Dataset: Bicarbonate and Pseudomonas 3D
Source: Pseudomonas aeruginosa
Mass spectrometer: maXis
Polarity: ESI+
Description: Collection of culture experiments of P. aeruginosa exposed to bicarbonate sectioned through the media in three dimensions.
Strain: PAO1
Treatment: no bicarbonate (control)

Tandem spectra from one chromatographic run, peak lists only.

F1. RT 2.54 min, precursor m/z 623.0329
[531.091,100];
[507.425,52];
[505.171,51];
[491.253,58];
[470.032,65];
[441.280,53];
[434.840,53];
[427.851,63];
[405.028,69];
[383.418,74];
[357.249,53];
[353.913,80];
[351.860,51];
[341.233,52];
[319.322,55];
[314.951,62];
[295.188,56];
[292.014,73]

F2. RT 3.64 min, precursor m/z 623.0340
[540.013,71];
[484.922,74];
[471.249,79];
[455.091,95];
[408.942,71];
[408.846,84];
[370.869,100];
[363.965,64];
[362.904,62];
[357.096,96];
[342.093,64];
[341.226,76];
[340.363,75];
[292.935,88];
[270.935,72];
[263.081,62];
[247.936,84];
[221.001,62]

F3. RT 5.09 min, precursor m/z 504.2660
[504.264,100];
[488.299,15];
[460.279,18];
[441.251,10];
[441.188,11];
[432.146,12];
[412.292,10];
[401.806,14];
[347.259,12];
[309.111,10];
[267.757,10];
[266.143,10];
[265.148,12];
[244.138,11];
[237.941,12];
[217.094,12];
[174.087,12];
[137.092,12]

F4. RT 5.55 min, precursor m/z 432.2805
[432.279,100];
[391.144,65];
[369.167,69];
[356.075,55];
[355.261,58];
[350.876,57];
[329.144,59];
[327.066,89];
[300.078,62];
[295.031,66];
[293.231,82];
[266.123,55];
[259.053,66];
[258.906,69];
[238.918,53];
[198.136,64];
[176.904,51];
[146.948,55]

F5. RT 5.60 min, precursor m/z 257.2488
[207.068,12];
[200.107,15];
[199.066,11];
[186.092,100];
[184.081,11];
[175.063,31];
[172.115,10];
[172.076,55];
[168.084,10];
[162.056,20];
[159.070,90];
[158.060,41];
[130.066,27];
[120.049,11];
[118.064,11];
[116.052,15];
[115.058,11];
[114.868,10]

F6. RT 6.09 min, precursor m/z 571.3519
[549.129,9];
[450.168,11];
[353.132,11];
[347.185,10];
[342.832,10];
[338.795,11];
[301.174,11];
[287.186,12];
[286.246,9];
[286.180,100];
[264.129,9];
[257.121,11];
[255.133,9];
[244.900,9];
[231.144,11];
[222.012,9];
[198.091,9];
[121.072,11]

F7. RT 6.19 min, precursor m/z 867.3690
[743.033,6];
[535.993,5];
[465.208,6];
[455.222,6];
[455.169,20];
[454.168,35];
[453.168,100];
[451.721,7];
[438.195,7];
[437.808,6];
[437.197,11];
[394.302,5];
[362.933,5];
[336.833,6];
[295.157,6];
[287.152,5];
[284.126,6];
[194.096,6]

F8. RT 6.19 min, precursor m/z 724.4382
[596.415,7];
[579.526,7];
[545.511,8];
[542.405,7];
[472.789,8];
[438.202,36];
[437.260,11];
[437.193,100];
[428.084,8];
[422.297,7];
[378.861,7];
[345.771,7];
[328.148,7];
[306.885,7];
[291.188,7];
[273.186,7];
[207.107,9];
[189.050,7]

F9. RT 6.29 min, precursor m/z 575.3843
[555.061,8];
[501.038,8];
[471.857,7];
[406.193,7];
[393.201,8];
[385.237,8];
[346.167,9];
[334.063,8];
[304.123,10];
[291.213,8];
[289.199,16];
[288.735,7];
[288.247,10];
[288.196,100];
[273.072,8];
[216.915,8];
[140.069,8];
[107.116,8]

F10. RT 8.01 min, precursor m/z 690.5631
[421.266,18];
[419.249,13];
[393.322,17];
[392.316,100];
[391.302,14];
[381.254,17];
[366.304,20];
[365.265,18];
[365.193,13];
[350.263,20];
[344.111,15];
[333.245,15];
[329.210,15];
[323.139,13];
[321.235,25];
[307.221,13];
[233.116,14];
[199.069,13]

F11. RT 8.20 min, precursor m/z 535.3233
[535.325,44];
[520.520,8];
[364.290,9];
[294.157,7];
[291.226,10];
[287.200,7];
[282.277,25];
[265.319,8];
[265.274,12];
[265.245,10];
[264.269,100];
[263.948,7];
[252.269,11];
[252.150,7];
[182.156,7];
[135.141,10];
[104.058,8];
[82.064,7]

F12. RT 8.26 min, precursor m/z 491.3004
[491.297,100];
[488.364,23];
[413.319,48];
[409.236,14];
[405.180,12];
[355.220,13];
[334.209,16];
[296.166,17];
[291.228,17];
[283.042,13];
[227.086,12];
[221.146,14];
[181.032,14];
[162.822,12];
[155.017,13];
[140.041,13];
[137.095,14];
[122.072,16]

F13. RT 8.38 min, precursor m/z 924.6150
[924.616,13];
[923.000,29];
[922.005,100];
[663.299,11];
[647.352,14];
[592.533,13];
[591.536,81];
[561.516,13];
[553.385,10];
[467.075,11];
[390.310,11];
[381.951,15];
[379.318,13];
[349.028,13];
[295.157,11];
[257.038,11];
[162.078,15];
[109.106,11]

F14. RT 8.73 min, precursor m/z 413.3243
[413.324,100];
[410.475,8];
[356.199,7];
[307.207,7];
[264.259,7];
[261.230,7];
[261.169,8];
[217.126,8];
[211.146,7];
[191.139,8];
[184.074,13];
[173.099,8];
[166.103,12];
[130.088,8];
[123.113,8];
[111.082,8];
[86.098,8];
[77.040,7]

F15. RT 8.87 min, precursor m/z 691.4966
[691.500,100];
[688.550,8];
[559.505,7];
[552.510,7];
[551.509,9];
[417.321,8];
[377.289,11];
[375.291,8];
[375.245,7];
[367.938,7];
[363.254,7];
[350.265,7];
[347.260,7];
[307.193,7];
[259.761,8];
[251.154,7];
[219.183,11];
[132.074,7]

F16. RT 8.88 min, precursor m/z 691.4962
[691.499,100];
[605.538,6];
[551.504,6];
[481.879,6];
[383.232,5];
[377.308,6];
[377.266,5];
[349.240,5];
[338.232,6];
[321.247,5];
[313.316,5];
[305.144,6];
[289.871,6];
[249.083,6];
[152.115,5];
[138.907,5];
[138.027,5];
[133.084,9]

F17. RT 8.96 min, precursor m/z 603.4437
[603.445,100];
[500.216,9];
[445.126,9];
[435.245,10];
[406.289,10];
[399.288,9];
[375.282,9];
[345.269,9];
[337.103,10];
[335.286,9];
[334.241,9];
[333.274,15];
[319.259,12];
[307.179,11];
[305.175,9];
[240.234,9];
[153.107,10];
[145.055,10]

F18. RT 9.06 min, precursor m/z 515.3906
[515.391,100];
[513.533,13];
[471.110,9];
[442.417,9];
[396.164,9];
[363.275,10];
[307.123,10];
[301.140,9];
[297.217,10];
[289.137,9];
[243.133,9];
[239.231,14];
[207.119,9];
[185.014,13];
[184.077,9];
[132.976,10];
[123.121,10];
[119.094,14]

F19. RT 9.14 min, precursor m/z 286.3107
[249.146,10];
[202.083,16];
[188.074,37];
[187.058,20];
[186.056,83];
[177.079,11];
[176.065,10];
[175.063,100];
[174.864,10];
[174.054,18];
[167.080,11];
[160.041,10];
[147.066,38];
[146.060,39];
[134.100,11];
[125.981,13];
[120.094,11];
[102.001,10]

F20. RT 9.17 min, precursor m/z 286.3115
[284.298,12];
[202.085,15];
[200.082,25];
[200.065,18];
[188.071,30];
[187.105,13];
[187.059,19];
[186.056,61];
[175.062,100];
[174.079,11];
[172.016,10];
[147.070,34];
[146.061,41];
[130.104,11];
[121.107,11];
[121.068,11];
[105.074,11];
[95.087,19]

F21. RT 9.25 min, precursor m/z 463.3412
[463.347,100];
[445.152,66];
[415.317,96];
[371.206,64];
[365.210,62];
[345.159,71];
[331.149,59];
[322.307,61];
[277.121,66];
[270.232,68];
[242.177,64];
[234.191,59];
[225.104,81];
[137.985,64];
[121.101,61];
[111.088,62];
[107.048,68];
[85.101,85]

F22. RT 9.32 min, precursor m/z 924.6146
[924.605,8];
[923.004,48];
[922.221,9];
[922.012,54];
[712.099,8];
[592.535,38];
[591.531,100];
[586.935,8];
[580.873,8];
[561.502,13];
[560.497,8];
[334.090,11];
[313.279,8];
[309.010,8];
[260.197,8];
[241.265,8];
[227.200,8];
[162.076,36]

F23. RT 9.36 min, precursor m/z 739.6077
[707.720,8];
[603.537,13];
[543.221,8];
[429.267,13];
[417.319,11];
[391.313,9];
[382.299,29];
[381.299,100];
[379.257,8];
[347.295,14];
[337.268,8];
[333.406,8];
[295.154,8];
[192.086,8];
[167.148,8];
[164.007,12];
[151.080,8];
[120.991,9]

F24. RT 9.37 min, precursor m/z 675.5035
[675.505,100];
[672.465,13];
[671.636,13];
[560.616,12];
[546.976,12];
[445.214,12];
[407.344,12];
[381.301,16];
[378.224,13];
[364.200,12];
[361.364,15];
[349.269,12];
[348.299,15];
[320.231,12];
[316.205,12];
[307.228,12];
[260.944,13];
[177.092,13]

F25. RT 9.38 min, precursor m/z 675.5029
[675.500,100];
[631.400,13];
[433.378,11];
[431.282,10];
[413.104,13];
[377.303,10];
[365.281,10];
[352.173,10];
[351.241,11];
[347.294,16];
[321.239,14];
[305.251,10];
[235.147,10];
[209.094,10];
[207.141,11];
[190.897,10];
[187.023,11];
[139.099,12]

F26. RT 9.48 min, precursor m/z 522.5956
[522.597,100];
[479.107,8];
[461.345,8];
[431.947,8];
[351.997,8];
[270.314,8];
[268.297,8];
[264.269,16];
[252.258,7];
[240.271,8];
[229.771,8];
[229.039,8];
[176.151,9];
[142.070,11];
[139.110,8];
[113.133,8];
[101.071,9];
[89.062,8]

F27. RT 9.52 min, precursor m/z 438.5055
[438.503,100];
[391.310,18];
[326.306,16];
[293.285,13];
[279.229,14];
[273.141,18];
[215.950,12];
[207.167,16];
[199.110,13];
[193.065,13];
[170.995,20];
[165.964,15];
[164.115,14];
[163.116,16];
[151.072,12];
[121.028,13];
[116.051,15];
[109.100,13]

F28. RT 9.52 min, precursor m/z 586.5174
[586.523,100];
[541.500,53];
[429.411,44];
[403.234,42];
[371.224,48];
[369.190,42];
[362.165,45];
[313.263,41];
[305.210,41];
[291.186,48];
[288.191,48];
[282.280,41];
[230.100,52];
[205.107,44];
[184.887,48];
[152.122,51];
[132.104,41];
[129.065,50]

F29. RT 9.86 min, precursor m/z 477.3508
[475.379,100];
[475.336,79];
[474.391,53];
[431.316,39];
[365.206,46];
[339.235,37];
[284.296,37];
[273.263,39];
[253.069,37];
[228.233,37];
[223.069,37];
[201.102,39];
[195.098,41];
[192.141,39];
[137.011,39];
[116.057,38];
[102.093,61];
[95.087,42]

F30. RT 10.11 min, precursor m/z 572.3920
[572.392,100];
[550.431,16];
[530.363,19];
[512.369,46];
[488.228,15];
[460.267,55];
[400.247,22];
[347.259,16];
[288.123,19];
[266.136,36];
[248.127,29];
[239.148,17];
[236.158,14];
[174.134,16];
[160.077,15];
[125.114,16];
[124.086,14];
[114.091,16]

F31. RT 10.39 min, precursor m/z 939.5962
[939.596,100];
[936.596,13];
[694.354,17];
[693.350,21];
[649.399,13];
[640.439,12];
[638.453,14];
[638.310,24];
[620.312,13];
[582.237,13];
[581.238,15];
[564.237,13];
[503.168,13];
[471.233,19];
[471.106,15];
[416.183,17];
[415.173,15];
[386.202,14]

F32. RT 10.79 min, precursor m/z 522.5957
[522.597,100];
[520.608,6];
[520.362,9];
[486.387,6];
[481.525,11];
[480.561,5];
[480.508,7];
[407.374,5];
[357.286,6];
[285.291,6];
[257.101,6];
[247.175,7];
[227.145,5];
[224.054,5];
[184.071,6];
[151.148,5];
[125.070,6];
[85.104,7]

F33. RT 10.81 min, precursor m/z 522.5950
[522.597,100];
[520.356,9];
[519.361,7];
[480.511,8];
[449.303,7];
[383.320,7];
[381.327,9];
[379.341,7];
[258.151,8];
[254.285,10];
[213.105,7];
[173.133,7];
[166.089,7];
[145.102,9];
[125.136,7];
[124.085,7];
[115.089,7];
[111.113,7]

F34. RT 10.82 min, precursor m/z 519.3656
[519.368,97];
[517.419,100];
[517.160,55];
[516.437,60];
[481.534,62];
[480.508,90];
[471.420,70];
[407.235,71];
[323.252,59];
[301.191,54];
[281.211,51];
[264.171,54];
[235.077,53];
[231.183,62];
[211.073,55];
[137.099,66];
[124.088,79];
[80.051,57]

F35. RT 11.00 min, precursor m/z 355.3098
[355.312,100];
[353.369,20];
[340.224,11];
[320.104,12];
[307.018,11];
[199.113,14];
[197.121,11];
[196.112,12];
[184.112,11];
[172.092,14];
[171.092,37];
[166.164,13];
[160.100,13];
[159.092,29];
[158.086,10];
[136.121,11];
[130.090,13];
[100.078,11]

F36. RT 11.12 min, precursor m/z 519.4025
[517.474,77];
[517.415,80];
[517.376,87];
[482.285,59];
[481.276,59];
[433.262,66];
[365.285,63];
[303.164,60];
[298.352,78];
[284.300,100];
[221.125,61];
[198.158,66];
[185.133,64];
[167.049,59];
[137.134,63];
[124.086,73];
[113.057,68];
[101.074,72]

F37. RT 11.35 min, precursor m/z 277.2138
[205.158,14];
[202.088,22];
[193.123,15];
[191.060,13];
[189.076,13];
[188.068,19];
[176.091,16];
[176.066,21];
[175.063,100];
[174.055,15];
[169.103,14];
[167.078,13];
[157.108,17];
[154.088,21];
[147.067,16];
[146.059,34];
[115.060,13];
[91.051,13]

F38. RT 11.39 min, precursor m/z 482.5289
[482.526,100];
[480.546,14];
[420.417,13];
[345.243,15];
[330.367,12];
[315.148,12];
[283.316,13];
[282.310,19];
[279.245,15];
[257.070,13];
[254.284,22];
[230.249,13];
[206.002,13];
[177.179,13];
[139.096,13];
[121.099,12];
[98.988,17];
[96.089,14]

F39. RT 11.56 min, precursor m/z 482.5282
[482.529,100];
[480.547,34];
[480.517,28];
[464.513,27];
[439.136,23];
[400.158,16];
[301.174,26];
[282.313,23];
[263.200,15];
[256.265,17];
[254.286,19];
[130.069,17];
[124.125,19];
[123.117,16];
[109.108,18];
[101.071,15];
[95.084,15];
[79.054,19]

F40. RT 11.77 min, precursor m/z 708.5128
[708.505,15];
[688.499,9];
[665.462,9];
[664.456,59];
[663.453,91];
[608.399,45];
[607.391,100];
[552.332,23];
[551.328,78];
[497.280,13];
[496.270,21];
[495.267,57];
[439.205,13];
[371.160,8];
[291.234,17];
[260.167,10];
[209.120,11];
[144.116,8]

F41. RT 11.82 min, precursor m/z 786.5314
[664.475,18];
[663.443,11];
[607.392,18];
[505.306,9];
[477.209,11];
[455.155,10];
[443.292,11];
[393.172,11];
[311.293,10];
[309.196,10];
[257.048,9];
[211.097,10];
[185.073,11];
[184.076,10];
[183.024,9];
[144.113,12];
[125.084,17];
[124.087,100]

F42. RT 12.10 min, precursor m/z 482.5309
[482.530,100];
[479.374,14];
[465.531,19];
[464.512,17];
[445.424,15];
[439.137,22];
[435.351,15];
[427.728,14];
[369.202,15];
[352.401,17];
[349.236,14];
[315.163,17];
[295.192,14];
[258.282,25];
[254.285,26];
[226.253,15];
[101.083,16];
[95.087,14]

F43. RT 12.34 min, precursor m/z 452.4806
[452.483,100];
[450.337,10];
[450.294,13];
[435.222,10];
[331.188,11];
[307.308,12];
[284.921,11];
[242.167,10];
[227.136,10];
[219.213,10];
[215.104,10];
[175.106,11];
[136.079,11];
[132.104,11];
[123.119,13];
[120.989,11];
[95.085,13];
[86.096,13]

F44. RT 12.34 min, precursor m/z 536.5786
[536.579,100];
[522.482,15];
[492.547,24];
[491.404,15];
[433.283,15];
[408.777,16];
[399.824,15];
[392.300,18];
[360.179,16];
[304.259,16];
[285.290,15];
[284.291,36];
[283.316,15];
[282.279,21];
[268.118,15];
[251.801,16];
[152.157,18];
[101.071,16]

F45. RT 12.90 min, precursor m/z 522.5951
[522.594,100];
[381.333,6];
[329.114,6];
[287.156,6];
[285.289,5];
[272.251,5];
[271.310,5];
[270.324,8];
[254.287,10];
[242.188,5];
[239.012,6];
[203.059,6];
[165.168,5];
[148.983,6];
[147.118,5];
[118.975,6];
[96.924,5];
[86.103,6]

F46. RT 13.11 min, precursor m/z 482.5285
[482.528,100];
[480.549,43];
[464.516,21];
[448.322,16];
[381.004,15];
[316.289,18];
[256.267,15];
[255.291,30];
[254.283,45];
[230.238,15];
[226.251,26];
[149.136,14];
[144.923,15];
[144.115,18];
[140.151,17];
[116.057,15];
[97.027,17];
[90.977,14]

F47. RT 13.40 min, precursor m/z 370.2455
[332.129,14];
[325.357,13];
[283.148,14];
[281.112,12];
[271.165,16];
[268.259,14];
[255.123,21];
[240.872,13];
[232.930,14];
[208.092,13];
[189.152,15];
[189.115,21];
[186.925,12];
[148.087,13];
[137.006,15];
[125.095,27];
[124.087,100];
[106.084,16]

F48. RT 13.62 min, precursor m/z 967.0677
[959.755,11];
[946.586,24];
[940.102,15];
[923.017,11];
[922.008,100];
[820.508,11];
[715.317,15];
[459.128,12];
[443.961,10];
[344.881,12];
[331.948,11];
[311.044,13];
[301.947,11];
[274.950,13];
[209.978,11];
[202.895,12];
[156.893,11];
[51.910,13]

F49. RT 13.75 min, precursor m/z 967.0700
[938.134,11];
[923.006,24];
[922.003,100];
[902.533,19];
[831.172,11];
[827.709,12];
[799.210,14];
[787.280,17];
[746.299,13];
[674.662,13];
[544.518,13];
[350.891,13];
[323.914,15];
[203.034,13];
[191.021,12];
[171.937,11];
[168.958,14];
[161.981,12]

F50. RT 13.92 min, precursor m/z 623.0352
[623.031,86];
[599.118,74];
[578.188,56];
[569.740,69];
[561.359,87];
[557.408,60];
[549.708,57];
[548.776,100];
[535.898,70];
[532.815,57];
[501.924,62];
[491.796,72];
[485.723,59];
[469.709,65];
[459.793,65];
[438.799,54];
[422.188,55];
[327.149,59]
